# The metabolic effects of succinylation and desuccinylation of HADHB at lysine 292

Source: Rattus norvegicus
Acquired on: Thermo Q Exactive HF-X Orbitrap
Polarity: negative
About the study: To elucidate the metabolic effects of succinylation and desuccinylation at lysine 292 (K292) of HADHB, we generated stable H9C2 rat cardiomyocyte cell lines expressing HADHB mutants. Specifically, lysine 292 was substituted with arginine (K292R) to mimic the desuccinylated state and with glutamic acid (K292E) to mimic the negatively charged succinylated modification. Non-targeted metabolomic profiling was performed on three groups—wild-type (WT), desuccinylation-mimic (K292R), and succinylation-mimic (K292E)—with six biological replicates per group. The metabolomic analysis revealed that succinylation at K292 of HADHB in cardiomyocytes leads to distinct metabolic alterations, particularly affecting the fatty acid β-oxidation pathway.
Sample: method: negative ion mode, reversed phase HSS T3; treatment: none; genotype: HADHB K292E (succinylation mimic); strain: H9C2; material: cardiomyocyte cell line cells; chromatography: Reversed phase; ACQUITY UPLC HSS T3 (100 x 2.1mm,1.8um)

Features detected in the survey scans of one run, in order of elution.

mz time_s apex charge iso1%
193.1229 338 8.2e5 - -
125.0962 339 2.7e6 - -
221.1178 339 1.8e6 - -
297.1328 339 9.7e5 - -
654.7643 339 7.1e5 2 54
273.1270 339 6.1e5 - -
237.1483 340 5.3e6 1 14
314.1612 340 2.4e6 - -
373.0438 340 2.3e6 1 29
207.1022 340 2.2e6 - -
287.2218 340 2.2e6 1 23
279.1238 340 1.2e6 - -
236.1401 340 1.0e6 - -
427.0301 340 9.2e5 - -
235.0968 340 9.0e5 - -
208.9302 340 6.1e5 - -
300.0262 340 5.5e5 - -
287.0898 340 5.5e5 - -
299.1854 340 5.4e5 - -
275.2222 340 5.1e5 - -
251.1131 340 3.6e6 - -
311.1345 340 9.3e5 - -
191.0706 340 5.7e5 - -
194.9877 340 4.5e5 - -
185.1542 341 2.6e6 - -
194.0454 341 7.6e5 - -
197.9092 341 5.3e5 - -
187.1334 342 5.6e6 1 15
167.1063 342 1.7e6 - -
232.1341 342 1.2e6 - -
501.2801 342 7.7e5 - -
215.1080 342 6.3e5 - -
520.2162 342 6.3e5 - -
401.3014 343 4.4e6 1 21
311.1847 343 3.2e6 - -
224.0280 343 3.0e6 - -
225.0248 343 2.1e6 - -
600.3184 343 1.3e6 - -
283.1547 343 1.1e6 - -
342.2463 343 9.1e5 - -
377.2553 343 9.0e5 - -
498.2885 343 8.6e5 - -
764.5410 343 8.5e5 - -
481.1633 343 6.6e5 - -
375.0228 343 6.6e5 - -
253.2171 343 6.5e5 - -
355.0288 343 4.9e5 - -
505.2068 343 8.0e5 - -
146.0364 343 7.7e5 - -
119.0379 343 5.9e5 - -
249.1131 344 5.6e6 1 19
177.0916 344 4.5e6 1 13
87.0439 344 3.1e6 - -
207.1381 344 1.9e6 - -
180.1022 344 1.9e6 - -
161.0596 344 1.4e6 - -
227.0301 344 1.2e6 - -
365.2665 344 4.7e5 - -
235.1337 345 1.8e6 - -
214.1525 345 6.3e5 - -
269.1211 346 5.8e6 1 15
153.0910 346 4.4e6 - -
259.1371 346 2.2e6 - -
285.1705 346 7.5e5 - -
348.2756 346 6.9e5 - -
280.1681 346 6.1e5 - -
266.1482 346 6.0e5 - -
88.0110 346 5.6e5 - -
177.9119 346 5.6e5 - -
198.9311 346 4.7e5 - -
211.1333 346 3.5e6 - -
304.2118 346 1.4e6 - -
286.2018 346 1.2e6 - -
175.0755 346 9.6e5 - -
846.6120 346 8.2e5 - -
226.1804 346 7.3e5 - -
219.1047 346 6.2e5 - -
209.1072 346 6.1e5 - -
262.1570 346 5.9e5 - -
308.9575 346 5.7e5 - -
233.1180 346 5.1e5 - -
207.0870 346 4.5e5 - -
153.1276 347 4.1e6 - -
227.1284 347 3.1e6 - -
329.2326 347 2.7e6 1 26
634.2861 347 1.5e6 - -
179.1074 347 1.4e6 - -
281.0843 347 1.1e6 - -
183.1383 347 9.2e5 - -
843.5922 347 6.4e5 - -
131.0898 347 5.8e5 - -
598.3098 347 5.5e5 - -
191.0553 347 4.8e5 - -
189.1126 348 3.8e6 - -
516.2710 348 6.9e5 - -
744.5521 348 6.2e5 - -
796.5475 348 4.5e5 - -
163.0391 349 1.4e6 - -
600.3264 349 1.2e6 - -
195.0650 349 8.1e5 - -
540.2193 349 5.0e5 - -
225.1486 349 1.2e6 - -
331.2491 349 9.4e5 - -
286.2384 349 7.7e5 - -
152.0016 349 5.7e5 - -
508.3417 349 5.3e5 - -
258.1527 350 2.8e6 1 19
764.5327 350 1.1e6 - -
165.0910 350 9.4e5 - -
793.5753 350 7.8e5 - -
115.9196 350 5.1e5 - -
847.6178 350 4.8e5 - -
525.3056 351 1.3e6 - -
478.2941 351 1.1e6 - -
700.5317 351 6.7e5 - -
688.5458 351 6.2e5 - -
313.1446 351 5.1e5 - -
207.1022 352 3.3e6 - -
197.1538 352 3.0e6 - -
195.1382 352 2.2e6 - -
570.2840 352 1.2e6 - -
255.1599 352 1.2e6 - -
313.0783 353 6.1e6 - -
276.1592 353 6.0e6 - -
276.0361 353 4.6e6 - -
234.9756 353 4.4e6 - -
165.0398 353 3.9e6 - -
227.0218 353 3.3e6 - -
479.1246 353 2.7e6 - -
278.0330 353 2.6e6 - -
301.1198 353 2.1e6 - -
219.1389 353 1.9e6 - -
751.5474 353 1.3e6 - -
225.1107 353 1.2e6 - -
124.0391 353 1.0e6 - -
177.0372 354 4.7e6 - -
149.0087 354 4.5e6 - -
243.0522 354 4.0e6 - -
217.0865 354 3.7e6 - -
321.0612 354 2.8e6 - -
242.0394 354 2.2e6 - -
195.8100 354 2.0e6 - -
197.8074 354 2.0e6 - -
199.1692 354 1.8e6 - -
283.0490 354 1.3e6 - -
723.5148 354 1.2e6 - -
244.9843 354 1.0e6 - -
127.0501 354 8.1e5 - -
205.1107 355 1.7e6 - -
94.9796 355 1.4e6 - -
144.1099 355 5.4e6 - -
219.1022 355 4.2e6 - -
790.5579 355 3.4e6 1 49
309.2784 355 2.0e6 - -
749.5269 355 1.4e6 - -
99.0076 355 1.4e6 - -
766.5312 355 1.3e6 - -
816.5764 356 3.0e6 1 57
792.5710 356 2.9e6 - -
127.0750 356 2.9e6 - -
737.5364 356 2.4e6 - -
229.0860 357 2.6e6 - -
350.1079 357 1.5e6 - -
135.8939 357 1.4e6 - -
115.0754 357 1.2e6 - -
774.5453 357 1.1e6 - -
106.9796 358 8.7e5 - -
91.5165 358 5.5e6 - -
311.1849 358 5.5e6 - -
102.8293 358 5.3e6 - -
511.2271 358 4.1e6 - -
91.6280 358 4.1e6 - -
91.7359 358 4.0e6 - -
205.9013 358 3.9e6 - -
103.0761 358 2.9e6 - -
206.1527 358 2.9e6 - -
187.1333 358 2.8e6 - -
191.0185 358 2.5e6 - -
103.0800 358 2.3e6 - -
99.9247 358 2.3e6 - -
507.2914 358 1.7e6 - -
111.8193 358 1.6e6 - -
392.1201 358 1.4e6 - -
223.1330 359 4.2e6 - -
407.2796 359 3.8e6 - -
118.9258 359 3.6e6 - -
205.9129 359 2.1e6 - -
529.2419 360 3.8e6 - -
501.3344 360 3.4e6 - -
531.2607 360 2.1e6 - -
600.3259 360 1.5e6 - -
249.1131 361 5.2e6 - -
469.2618 361 2.9e6 - -
229.1803 361 1.6e6 - -
471.2654 361 1.4e6 - -
133.0648 362 2.4e6 - -
156.9899 362 1.7e6 - -
130.0498 362 1.6e6 - -
571.2875 362 1.6e6 - -
195.8101 362 1.2e6 - -
172.1053 362 9.6e5 - -
94.9796 362 9.2e5 - -
265.1650 363 3.9e6 - -
239.1644 363 3.2e6 - -
309.1705 363 3.0e6 - -
299.0800 363 2.3e6 - -
201.1484 363 2.2e6 - -
289.2282 363 1.7e6 - -
193.0858 363 1.4e6 - -
117.0545 363 1.1e6 - -
377.0120 364 3.8e6 - -
255.1601 364 2.6e6 - -
229.1433 364 2.6e6 - -
155.8644 364 2.1e6 - -
142.0193 364 1.6e6 - -
320.0719 364 1.3e6 - -
291.1238 364 1.2e6 - -
141.0093 364 8.9e5 - -
153.8677 364 3.4e6 - -
265.1443 364 3.3e6 - -
549.1018 364 2.3e6 - -
687.5383 364 1.8e6 - -
481.1642 364 1.6e6 - -
234.9756 364 1.6e6 - -
287.2219 364 1.5e6 - -
199.1693 364 1.2e6 - -
159.0651 364 1.1e6 - -
89.0266 364 1.0e6 - -
516.2710 364 8.2e5 - -
206.1161 364 7.2e5 - -
377.1993 364 7.0e5 - -
281.2487 365 2.3e6 - -
570.2847 365 1.2e6 - -
505.2074 366 2.6e6 - -
525.2985 366 2.4e6 - -
203.1277 366 2.1e6 - -
194.1180 366 1.9e6 - -
445.1842 366 1.5e6 - -
207.1023 366 1.4e6 - -
155.0703 366 9.3e5 - -
286.2098 366 8.4e5 - -
85.0284 366 7.0e5 - -
99.0440 366 7.0e5 - -
117.0180 367 4.7e6 - -
269.1208 367 3.9e6 - -
239.0759 367 3.5e6 - -
92.9269 367 1.3e6 - -
179.1065 367 7.8e5 - -
185.0812 367 6.8e5 - -
180.0659 367 1.6e6 - -
143.0341 367 1.2e6 - -
250.1440 367 9.0e5 - -
122.0236 367 6.9e5 - -
242.1759 368 1.1e6 - -
173.1172 368 8.1e5 - -
295.1546 368 8.0e5 - -
497.2726 368 7.3e5 - -
764.6101 368 6.7e5 - -
132.9453 368 6.6e5 - -
221.1535 369 4.7e6 1 17
220.1469 369 2.7e6 - -
325.1789 369 2.4e6 - -
329.1525 369 2.1e6 - -
546.2816 369 1.8e6 - -
485.6808 369 9.8e5 - -
309.2055 369 7.5e5 - -
144.0654 369 6.7e5 - -
137.0345 369 6.1e5 - -
96.9625 369 4.8e5 - -
142.0499 370 1.0e6 - -
544.2655 370 7.9e5 - -
281.1753 370 6.7e5 - -
285.1705 370 6.1e5 - -
411.2789 370 1.3e6 - -
739.5394 370 8.8e5 - -
245.1758 370 6.4e5 - -
465.1683 371 3.5e6 1 23
298.1658 371 2.8e6 - -
269.1756 371 1.5e6 - -
323.1489 371 1.5e6 - -
342.2463 371 1.1e6 - -
239.0811 371 8.8e5 - -
430.1952 371 6.4e5 - -
799.5365 371 6.3e5 - -
213.1856 371 4.9e5 - -
84.6203 371 4.8e5 - -
209.1539 372 2.6e6 - -
131.0338 372 1.5e6 - -
232.9745 372 9.6e5 - -
179.0341 372 7.7e5 - -
461.6816 372 7.2e5 - -
180.9885 372 4.6e5 - -
191.1063 373 3.6e6 - -
289.0717 373 1.6e6 - -
225.0508 373 1.1e6 - -
94.9239 373 1.0e6 - -
775.5992 373 9.1e5 - -
870.6204 373 7.7e5 - -
301.2012 373 5.6e5 - -
580.3580 373 5.6e5 - -
191.0553 373 5.1e5 - -
233.1031 373 3.2e6 - -
473.2199 373 2.5e6 1 32
283.1907 373 2.3e6 - -
293.1239 373 1.9e6 - -
219.1388 373 1.6e6 - -
201.9565 373 9.0e5 - -
330.1336 373 7.7e5 - -
127.0389 373 7.6e5 - -
122.0316 373 6.2e5 - -
763.5932 374 4.2e6 - -
395.2439 374 4.2e6 1 21
526.2932 374 2.2e6 - -
885.5502 374 1.5e6 - -
339.2181 374 1.5e6 - -
272.1682 374 7.4e5 - -
508.3417 374 6.6e5 - -
833.6077 374 6.1e5 - -
223.1692 374 5.1e5 - -
789.6082 375 3.1e6 - -
208.0610 375 1.7e6 - -
215.1285 375 9.7e5 - -
431.2186 375 8.5e5 - -
869.6009 375 6.6e5 - -
200.0107 376 4.9e6 - -
301.1595 376 3.7e6 1 17
846.6142 376 2.6e6 - -
202.0084 376 1.7e6 - -
765.5525 376 1.6e6 - -
210.0761 376 1.3e6 - -
743.5498 376 1.1e6 - -
351.1827 376 9.0e5 - -
221.0665 376 8.4e5 - -
284.1949 376 5.5e5 - -
816.5770 376 6.0e6 - -
767.5358 376 1.6e6 - -
823.6215 376 1.0e6 - -
738.5365 376 9.8e5 - -
253.0746 376 9.6e5 - -
886.5551 376 8.8e5 - -
436.2835 376 7.8e5 - -
279.0911 376 6.9e5 - -
434.2122 376 6.9e5 - -
255.1228 376 6.7e5 - -
892.6078 376 5.6e5 - -
247.1699 377 4.0e6 - -
307.1554 377 3.8e6 - -
279.1590 377 2.5e6 - -
804.5700 377 2.2e6 - -
744.5522 377 2.0e6 - -
263.1647 377 1.8e6 - -
248.0798 377 1.7e6 - -
467.0640 377 1.4e6 - -
203.1431 377 1.2e6 - -
224.1654 377 1.0e6 - -
477.3130 377 1.0e6 - -
235.1334 377 9.6e5 - -
277.0902 377 6.2e5 - -
98.0237 377 6.2e5 - -
267.1227 377 6.0e5 - -
412.2746 377 5.4e5 - -
343.2488 377 5.3e5 - -
492.3456 377 5.0e5 - -
789.5468 377 4.9e5 - -
309.1703 378 6.0e6 1 20
315.2534 378 5.0e6 1 23
456.3355 378 4.9e6 1 23
223.1330 378 3.7e6 - -
394.3042 378 2.6e6 - -
373.0438 378 2.5e6 - -
243.1953 378 2.2e6 - -
209.1180 378 1.3e6 - -
333.1202 378 1.2e6 - -
830.5928 378 1.1e6 1 54
197.1539 378 1.0e6 - -
312.2247 378 9.5e5 - -
313.0778 378 6.6e5 - -
496.2691 379 2.5e6 - -
310.2823 379 1.2e6 - -
114.0186 379 7.8e5 - -
417.3211 379 6.6e5 - -
111.0075 379 6.2e5 - -
474.6884 379 5.4e5 - -
297.1009 379 5.1e5 - -
343.2122 379 3.7e6 - -
269.1386 379 1.2e6 - -
375.0229 380 2.2e6 - -
247.0973 380 1.8e6 - -
768.5405 380 1.2e6 - -
269.2482 380 8.9e5 - -
429.1917 381 2.6e6 - -
378.2413 381 1.2e6 - -
90.9547 381 5.9e5 - -
409.2707 381 5.4e5 - -
139.0391 382 5.2e6 - -
465.1677 382 4.0e6 1 33
424.2470 382 2.8e6 - -
842.5950 382 2.6e6 - -
111.0803 382 2.3e6 - -
205.0476 382 1.9e6 - -
